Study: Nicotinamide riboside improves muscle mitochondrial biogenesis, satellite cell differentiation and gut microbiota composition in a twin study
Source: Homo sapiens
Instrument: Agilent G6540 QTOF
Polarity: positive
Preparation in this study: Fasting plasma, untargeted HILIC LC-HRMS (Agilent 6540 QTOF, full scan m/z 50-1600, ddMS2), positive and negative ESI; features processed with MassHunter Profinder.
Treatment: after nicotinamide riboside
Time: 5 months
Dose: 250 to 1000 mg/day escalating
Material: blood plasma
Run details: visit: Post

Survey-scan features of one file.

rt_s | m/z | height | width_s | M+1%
39 | 878.698 | 1.0e4 | 2 | 51
39 | 228.232 | 9.2e3 | 3 | -
39 | 872.653 | 7.7e3 | 2 | 49
39 | 900.684 | 3.6e3 | 2 | 63
39 | 182.075 | 2.7e3 | 4 | -
39 | 169.097 | 2.7e3 | 2 | -
40 | 818.608 | 2.2e5 | 2 | 50
40 | 790.577 | 1.1e5 | 2 | 51
40 | 816.593 | 4.5e4 | 2 | 53
40 | 848.652 | 2.6e4 | 2 | 51
40 | 854.571 | 2.6e4 | 2 | 53
40 | 850.668 | 2.4e4 | 2 | 47
40 | 856.585 | 1.9e4 | 2 | 46
40 | 846.637 | 1.9e4 | 4 | 57
40 | 860.617 | 1.7e4 | 2 | 50
40 | 862.633 | 1.3e4 | 2 | 46
40 | 858.600 | 1.2e4 | 2 | 51
40 | 834.603 | 1.0e6 | 2 | 49
40 | 794.608 | 6.2e5 | 4 | 49
40 | 832.588 | 3.8e5 | 2 | 49
40 | 766.577 | 3.2e5 | 2 | 44
40 | 792.593 | 3.2e5 | 2 | 48
40 | 768.591 | 2.9e5 | 2 | 43
40 | 796.620 | 2.5e5 | 2 | -
40 | 830.570 | 6.3e4 | 2 | 49
40 | 130.159 | 4.4e4 | 2 | -
40 | 765.564 | 1.8e4 | 2 | -
40 | 828.554 | 5.5e3 | 2 | -
41 | 806.571 | 2.7e6 | 2 | 49
41 | 808.585 | 1.5e6 | 2 | 43
41 | 810.601 | 1.2e6 | 2 | 44
41 | 770.602 | 1.0e5 | 4 | 38
41 | 742.574 | 8.3e4 | 2 | 41
41 | 804.555 | 8.0e4 | 4 | 47
41 | 1589.138 | 7.7e4 | 2 | 140
41 | 181.072 | 3.7e4 | 4 | -
41 | 1576.167 | 2.3e4 | 2 | 74
41 | 1550.153 | 1.4e4 | 2 | 78
41 | 786.600 | 2.1e6 | 3 | 44
41 | 784.584 | 2.1e6 | 3 | 44
41 | 782.570 | 2.0e6 | 2 | 47
41 | 1566.143 | 1.5e5 | 2 | 79
41 | 1564.130 | 9.5e4 | 2 | 90
41 | 426.357 | 2.1e4 | 2 | 27
41 | 1555.165 | 8.4e3 | 2 | 110
41 | 1526.138 | 8.3e3 | 2 | 76
41 | 1580.168 | 6.1e3 | 3 | -
41 | 1558.165 | 5.7e3 | 3 | 61
41 | 1524.134 | 4.6e3 | 2 | 79
41 | 1582.171 | 4.4e3 | 4 | 56
41 | 428.371 | 3.4e3 | 2 | -
41 | 740.557 | 3.3e3 | 2 | 48
41 | 716.556 | 3.2e3 | 3 | 57
42 | 758.570 | 6.6e6 | 3 | 46
42 | 756.555 | 5.0e5 | 3 | 46
42 | 1516.132 | 3.7e5 | 2 | 90
42 | 1542.145 | 2.2e5 | 2 | 77
42 | 1540.130 | 1.3e5 | 2 | 85
42 | 1514.115 | 5.6e4 | 2 | 91
42 | 1538.113 | 3.3e4 | 2 | 96
42 | 184.074 | 3.1e4 | 4 | 6
42 | 754.538 | 3.1e4 | 2 | 45
42 | 1530.146 | 1.4e4 | 3 | 83
42 | 1504.136 | 1.0e4 | 2 | -
42 | 1502.128 | 9.6e3 | 2 | -
42 | 718.568 | 9.0e3 | 4 | 36
42 | 125.000 | 5.5e3 | 4 | -
42 | 1500.125 | 4.2e3 | 2 | 79
43 | 732.555 | 3.5e5 | 2 | 41
43 | 730.539 | 1.9e5 | 2 | 43
43 | 706.538 | 5.3e4 | 2 | 41
43 | 1490.113 | 4.1e4 | 2 | 76
43 | 704.523 | 2.4e4 | 2 | 47
43 | 195.123 | 2.3e4 | 4 | 11
43 | 1488.100 | 2.0e4 | 2 | 86
43 | 400.342 | 1.5e4 | 2 | 27
43 | 398.327 | 1.2e4 | 2 | 29
43 | 720.558 | 1.0e4 | 2 | 45
43 | 1512.101 | 8.7e3 | 4 | 80
43 | 1464.097 | 7.4e3 | 2 | 76
43 | 212.149 | 3.8e3 | 5 | -
43 | 396.310 | 3.7e3 | 2 | -
43 | 1478.117 | 2.8e3 | 2 | -
43 | 370.296 | 1.3e5 | 2 | 23
43 | 750.543 | 2.7e4 | 3 | 45
43 | 185.129 | 2.2e4 | 2 | 12
43 | 372.310 | 2.1e4 | 2 | 23
43 | 678.507 | 1.5e4 | 2 | 42
43 | 358.295 | 1.3e4 | 2 | 22
43 | 392.280 | 9.0e3 | 2 | 27
43 | 394.295 | 7.2e3 | 2 | -
43 | 1508.105 | 7.1e3 | 2 | 72
43 | 122.097 | 6.5e3 | 13 | 15
43 | 1535.129 | 3.6e3 | 2 | -
43 | 1511.119 | 3.6e3 | 4 | -
43 | 316.212 | 3.1e3 | 2 | -
43 | 168.123 | 2.7e3 | 2 | -
44 | 368.280 | 5.5e4 | 2 | 22
44 | 585.271 | 2.5e4 | 2 | 40
44 | 184.170 | 2.0e4 | 2 | -
44 | 724.527 | 2.0e4 | 2 | 41
44 | 752.555 | 1.3e4 | 2 | 41
44 | 749.533 | 9.9e3 | 2 | -
44 | 1342.833 | 7.9e3 | 2 | 74
44 | 722.513 | 6.9e3 | 2 | 46
44 | 151.096 | 6.7e3 | 2 | -
44 | 798.590 | 5.5e3 | 4 | 42
44 | 174.149 | 4.3e3 | 2 | -
44 | 1482.087 | 2.9e3 | 2 | 87
44 | 1370.861 | 2.9e3 | 2 | -
44 | 650.476 | 2.7e3 | 2 | -
45 | 356.280 | 2.3e4 | 3 | 19
45 | 114.091 | 1.0e4 | 8 | -
45 | 726.541 | 9.7e3 | 2 | 35
45 | 802.597 | 3.5e3 | 3 | 53
45 | 464.386 | 2.9e3 | 2 | -
45 | 424.354 | 2.8e3 | 4 | -
45 | 599.389 | 2.5e3 | 2 | -
45 | 344.280 | 1.0e5 | 2 | 20
45 | 366.264 | 1.6e4 | 3 | 20
45 | 764.525 | 1.4e4 | 2 | 46
45 | 700.526 | 5.5e3 | 3 | 39
45 | 136.112 | 4.5e3 | 14 | 14
45 | 796.527 | 3.4e3 | 11 | 50
46 | 342.265 | 1.6e5 | 2 | 19
46 | 774.574 | 1.8e4 | 4 | 46
46 | 740.523 | 6.6e3 | 3 | 42
46 | 330.264 | 1.0e4 | 5 | 21
46 | 138.128 | 5.9e3 | 3 | -
48 | 340.249 | 1.1e4 | 4 | 23
48 | 482.405 | 4.1e3 | 47 | -
48 | 716.525 | 3.8e3 | 3 | 43
48 | 124.087 | 3.6e3 | 36 | -
48 | 339.345 | 3.1e3 | 32 | -
48 | 515.413 | 2.5e3 | 11 | -
49 | 130.159 | 3.7e3 | 35 | -
49 | 116.071 | 2.5e3 | 2 | -
49 | 316.249 | 3.5e5 | 4 | 17
49 | 328.249 | 5.7e4 | 4 | 23
49 | 198.128 | 3.0e3 | 37 | -
50 | 153.066 | 7.8e4 | 4 | 7
50 | 140.144 | 1.5e4 | 4 | 9
50 | 146.081 | 7.2e3 | 2 | -
50 | 386.291 | 3.6e3 | 4 | -
50 | 86.060 | 3.5e3 | 2 | -
51 | 338.233 | 6.7e3 | 4 | 24
51 | 136.039 | 5.9e3 | 2 | -
51 | 314.233 | 1.2e5 | 4 | 18
51 | 174.149 | 5.8e4 | 2 | 10
51 | 284.171 | 1.7e4 | 2 | -
51 | 267.144 | 9.7e3 | 2 | 15
51 | 468.390 | 2.6e3 | 44 | -
52 | 144.982 | 8.4e3 | 18 | 9
52 | 190.144 | 4.6e3 | 3 | -
52 | 284.295 | 2.9e3 | 20 | -
52 | 922.010 | 6.8e3 | 20 | -
52 | 124.112 | 3.6e3 | 4 | -
53 | 442.352 | 4.3e3 | 4 | 31
53 | 601.265 | 3.5e3 | 4 | 38
53 | 158.154 | 3.4e3 | 18 | -
54 | 184.170 | 8.1e4 | 3 | 13
54 | 312.217 | 2.8e4 | 3 | 18
54 | 160.097 | 5.0e3 | 3 | 11
54 | 570.458 | 2.8e3 | 155 | -
54 | 121.051 | 6.5e3 | 19 | 11
54 | 146.081 | 5.8e3 | 3 | -
54 | 805.621 | 3.6e3 | 5 | -
54 | 96.044 | 3.4e3 | 2 | -
55 | 811.670 | 7.8e4 | 5 | 50
55 | 809.653 | 1.7e4 | 5 | 51
55 | 300.214 | 8.2e3 | 3 | -
55 | 797.653 | 5.5e3 | 5 | 51
55 | 156.139 | 4.8e3 | 3 | 14
56 | 785.653 | 3.5e4 | 6 | 48
56 | 799.668 | 7.4e3 | 5 | 63
56 | 807.633 | 4.3e3 | 5 | -
56 | 416.337 | 3.3e3 | 4 | -
56 | 288.218 | 2.3e5 | 3 | 16
56 | 783.636 | 1.2e4 | 6 | -
56 | 414.321 | 5.0e3 | 4 | 20
56 | 358.259 | 3.7e3 | 6 | -
56 | 771.634 | 3.5e3 | 6 | 38
56 | 125.107 | 2.5e3 | 10 | -
57 | 310.202 | 9.6e4 | 4 | 18
57 | 757.622 | 2.4e4 | 6 | -
57 | 759.630 | 8.9e3 | 6 | -
57 | 781.620 | 4.1e3 | 5 | -
57 | 408.368 | 2.5e3 | 152 | -
57 | 150.059 | 1.6e4 | 2 | 11
57 | 86.060 | 6.6e3 | 2 | -
57 | 755.606 | 4.7e3 | 6 | 52
57 | 190.144 | 4.3e3 | 3 | -
57 | 276.198 | 3.4e3 | 6 | 23
58 | 116.107 | 3.9e3 | 3 | -
58 | 202.180 | 3.6e3 | 3 | -
58 | 228.196 | 3.2e3 | 18 | -
58 | 412.305 | 2.9e3 | 4 | -
59 | 731.604 | 3.9e4 | 5 | 37
59 | 666.333 | 1.6e4 | 4 | 34
59 | 338.342 | 1.1e4 | 34 | -
59 | 274.184 | 4.6e3 | 3 | -
59 | 330.228 | 3.1e3 | 3 | -
59 | 729.591 | 9.2e4 | 5 | 46
59 | 727.574 | 1.6e4 | 6 | 46
59 | 199.108 | 4.2e3 | 2 | -
60 | 386.290 | 1.5e4 | 4 | 25
60 | 717.590 | 9.9e3 | 5 | 40
60 | 388.305 | 8.6e3 | 3 | 30
60 | 715.575 | 6.1e3 | 5 | 46
60 | 725.558 | 6.7e3 | 4 | 42
60 | 343.296 | 4.7e3 | 4 | 25
60 | 116.071 | 2.6e3 | 4 | -
61 | 703.576 | 4.3e5 | 6 | 41
61 | 184.073 | 5.6e3 | 9 | 6
61 | 741.530 | 2.8e3 | 6 | 50
62 | 701.561 | 1.9e5 | 6 | 40
62 | 384.275 | 3.1e3 | 4 | 24
62 | 1404.127 | 3.7e3 | 4 | 72
62 | 699.545 | 2.8e3 | 7 | 48
63 | 286.202 | 1.8e5 | 4 | 17
63 | 61.039 | 2.7e4 | 3 | -
63 | 121.072 | 4.7e3 | 2 | -
63 | 274.202 | 2.6e3 | 4 | 24
63 | 180.066 | 3.0e3 | 3 | -
64 | 689.560 | 3.1e4 | 6 | 42
65 | 687.543 | 3.9e3 | 6 | 40
65 | 675.544 | 1.2e5 | 4 | 38
66 | 673.528 | 3.8e4 | 4 | 39
66 | 661.528 | 5.3e3 | 4 | 39
66 | 414.300 | 2.8e3 | 4 | 39
67 | 360.274 | 1.1e4 | 3 | 29
67 | 432.311 | 3.5e3 | 5 | 34
67 | 220.119 | 8.2e3 | 3 | -
67 | 142.123 | 4.7e3 | 6 | -
68 | 647.512 | 1.7e4 | 4 | 36
68 | 358.260 | 6.0e3 | 3 | 21
68 | 120.065 | 6.6e3 | 4 | -
69 | 139.050 | 1.5e4 | 3 | 7
69 | 284.186 | 4.5e3 | 4 | -
69 | 645.497 | 4.1e3 | 4 | 35
69 | 272.185 | 3.3e3 | 4 | 16
69 | 228.196 | 2.8e3 | 16 | -
70 | 260.186 | 4.0e4 | 3 | 14
70 | 192.160 | 1.8e4 | 3 | 12
70 | 508.376 | 5.6e3 | 4 | 28
70 | 394.353 | 4.1e3 | 155 | -
71 | 144.982 | 8.2e3 | 17 | -
71 | 438.379 | 4.8e3 | 155 | -
71 | 550.386 | 3.0e3 | 4 | 29
71 | 506.360 | 8.5e3 | 4 | 37
71 | 619.481 | 3.2e3 | 4 | 52
71 | 302.197 | 2.8e3 | 3 | -
72 | 568.339 | 1.8e4 | 4 | 32
72 | 570.354 | 5.4e3 | 4 | 40
73 | 544.340 | 4.2e4 | 4 | 29
73 | 548.369 | 4.9e3 | 4 | 28
73 | 494.360 | 4.2e3 | 4 | 25
73 | 524.372 | 2.9e5 | 4 | 26
73 | 546.354 | 2.8e4 | 4 | 30
73 | 1047.731 | 5.6e3 | 3 | 57
74 | 1045.717 | 8.0e3 | 3 | 62
74 | 522.356 | 3.0e5 | 4 | 25
74 | 480.345 | 6.4e4 | 4 | 25
74 | 526.431 | 3.3e3 | 37 | -
74 | 103.955 | 3.2e3 | 17 | -
75 | 542.323 | 1.2e4 | 4 | 34
75 | 1043.702 | 6.8e3 | 4 | 60
76 | 510.355 | 1.7e4 | 4 | 24
76 | 592.470 | 6.5e3 | 4 | 32
76 | 258.171 | 2.5e3 | 7 | -
76 | 1041.686 | 7.5e3 | 6 | 55
76 | 118.123 | 4.2e3 | 2 | -
77 | 520.341 | 4.1e5 | 4 | 27
78 | 1015.673 | 4.0e4 | 3 | 51
78 | 552.401 | 7.7e3 | 4 | 29
78 | 508.339 | 3.5e3 | 4 | 31
78 | 496.341 | 1.2e6 | 4 | 26
78 | 991.674 | 7.5e4 | 3 | 48
78 | 332.244 | 4.1e4 | 3 | 16
78 | 478.329 | 3.9e3 | 4 | 37
79 | 550.387 | 2.3e4 | 4 | 33
79 | 518.324 | 2.0e4 | 4 | 26
79 | 1063.673 | 1.6e4 | 3 | 55
79 | 572.369 | 6.7e3 | 4 | 29
79 | 564.439 | 3.6e3 | 4 | 32
79 | 534.297 | 3.3e3 | 4 | 29
79 | 1013.656 | 2.9e3 | 3 | 60
79 | 568.341 | 1.5e5 | 4 | 30
79 | 1039.673 | 1.2e4 | 6 | 57
79 | 989.657 | 3.6e3 | 2 | 50
80 | 494.325 | 4.2e4 | 4 | 25
80 | 1019.704 | 2.1e4 | 2 | 53
80 | 538.388 | 6.0e3 | 4 | 36
80 | 1087.671 | 3.4e3 | 4 | 62
80 | 272.186 | 3.3e3 | 2 | 13
80 | 1111.673 | 2.6e3 | 2 | 59
81 | 544.341 | 2.6e5 | 4 | 28
81 | 548.369 | 2.1e4 | 4 | 29
81 | 482.325 | 8.3e3 | 4 | 27
81 | 1091.703 | 6.6e3 | 3 | 69
81 | 536.371 | 4.5e3 | 4 | 29
81 | 158.104 | 4.3e3 | 5 | -
81 | 1089.685 | 3.1e3 | 4 | 63
81 | 546.355 | 1.1e5 | 5 | 26
81 | 1067.702 | 1.8e4 | 5 | 60
81 | 1069.716 | 1.2e4 | 4 | 46
82 | 114.066 | 2.1e6 | 3 | 5
82 | 524.371 | 1.3e6 | 4 | 27
82 | 227.125 | 1.1e6 | 3 | 9
82 | 1047.734 | 5.0e4 | 4 | 50
82 | 86.071 | 1.0e4 | 4 | -
82 | 59.060 | 3.4e3 | 4 | -
82 | 289.047 | 1.1e4 | 5 | 15
83 | 1045.719 | 8.7e4 | 4 | 51
83 | 158.154 | 4.5e3 | 4 | -
84 | 522.356 | 1.9e6 | 4 | 26
84 | 542.324 | 6.7e4 | 4 | 29
84 | 246.170 | 2.2e4 | 5 | 14
84 | 1065.686 | 1.2e4 | 4 | 51
84 | 504.344 | 3.0e3 | 4 | 30
84 | 1043.704 | 1.0e5 | 3 | 53
84 | 1031.702 | 1.0e4 | 2 | 47
84 | 1063.673 | 8.5e3 | 4 | 60
84 | 585.270 | 2.8e3 | 3 | 43
85 | 1041.689 | 1.3e5 | 2 | 48
85 | 510.357 | 1.2e5 | 4 | 26
85 | 468.309 | 2.2e4 | 3 | 24
85 | 1029.690 | 1.4e4 | 3 | 54
85 | 1061.656 | 5.2e3 | 2 | 65
85 | 558.295 | 3.0e3 | 4 | -
85 | 987.642 | 2.6e3 | 3 | 59
85 | 520.341 | 2.8e6 | 4 | 27
85 | 1039.675 | 1.8e5 | 2 | 55
85 | 508.342 | 1.8e4 | 2 | -
85 | 502.329 | 3.4e3 | 4 | 34
85 | 1027.694 | 3.1e3 | 3 | 54
86 | 1015.676 | 4.1e5 | 3 | 58
86 | 1005.693 | 9.9e3 | 3 | 49
86 | 1037.655 | 6.5e3 | 4 | 50
86 | 1535.006 | 3.9e3 | 2 | 73
87 | 1511.004 | 8.2e3 | 3 | 77
87 | 496.341 | 6.8e6 | 4 | 26
87 | 991.675 | 7.8e5 | 4 | 53
87 | 508.375 | 3.7e4 | 5 | 28
87 | 184.074 | 2.4e4 | 6 | 7
87 | 478.329 | 1.1e4 | 4 | 30
87 | 1487.006 | 1.0e4 | 3 | 79
87 | 1003.702 | 7.7e3 | 2 | 45
87 | 125.000 | 5.3e3 | 6 | -
87 | 258.110 | 2.7e3 | 6 | 15
87 | 166.063 | 2.7e3 | 5 | -
89 | 518.324 | 1.0e5 | 4 | 26
89 | 1013.656 | 2.3e4 | 4 | 59
89 | 534.295 | 7.0e3 | 6 | 32
89 | 142.086 | 6.4e3 | 7 | 8
89 | 989.658 | 5.6e4 | 4 | 50
90 | 494.325 | 4.4e5 | 4 | 26
90 | 977.662 | 1.1e4 | 3 | 49
90 | 987.642 | 4.7e3 | 3 | 48
90 | 516.307 | 3.9e3 | 4 | 26
90 | 1011.641 | 3.3e3 | 3 | 45
90 | 482.326 | 1.3e5 | 3 | 22
90 | 202.180 | 1.4e4 | 4 | 13
90 | 508.341 | 1.1e4 | 3 | -
90 | 975.646 | 2.8e3 | 3 | 48
91 | 480.310 | 2.7e3 | 4 | -
92 | 482.358 | 9.8e4 | 3 | 26
92 | 492.309 | 3.6e3 | 6 | -
92 | 137.046 | 9.8e4 | 3 | 6
92 | 266.139 | 6.3e3 | 4 | 16
92 | 286.104 | 2.8e3 | 3 | -
93 | 250.105 | 5.7e3 | 4 | 10
93 | 338.342 | 5.5e3 | 7 | 31
93 | 181.083 | 2.6e3 | 4 | -
93 | 273.085 | 2.5e3 | 2 | -
93 | 963.641 | 5.4e3 | 4 | 44
94 | 468.309 | 2.5e5 | 4 | 22
94 | 247.144 | 3.5e4 | 3 | 17
94 | 935.610 | 2.5e3 | 3 | 51
94 | 188.071 | 2.5e3 | 4 | -
95 | 490.290 | 5.9e3 | 4 | 23
95 | 244.155 | 3.7e3 | 3 | 16
98 | 151.144 | 2.3e4 | 2 | 9
98 | 76.076 | 1.9e4 | 4 | 4
98 | 166.073 | 9.8e3 | 4 | 9
98 | 257.150 | 5.9e3 | 5 | 13
99 | 258.109 | 3.9e3 | 4 | -
99 | 112.050 | 3.4e3 | 2 | -
101 | 304.212 | 4.8e4 | 3 | 15
103 | 232.155 | 6.7e4 | 4 | 11
103 | 181.053 | 5.9e3 | 3 | 12
104 | 526.293 | 3.9e3 | 4 | 35
104 | 243.184 | 2.9e3 | 3 | 31
106 | 502.293 | 3.1e3 | 5 | 32
106 | 177.103 | 3.1e4 | 4 | 11
107 | 160.076 | 3.1e4 | 4 | 12
107 | 540.366 | 3.7e3 | 5 | -
107 | 438.299 | 3.2e3 | 4 | 21
108 | 512.335 | 2.7e3 | 6 | 32
109 | 480.308 | 2.8e3 | 4 | 31
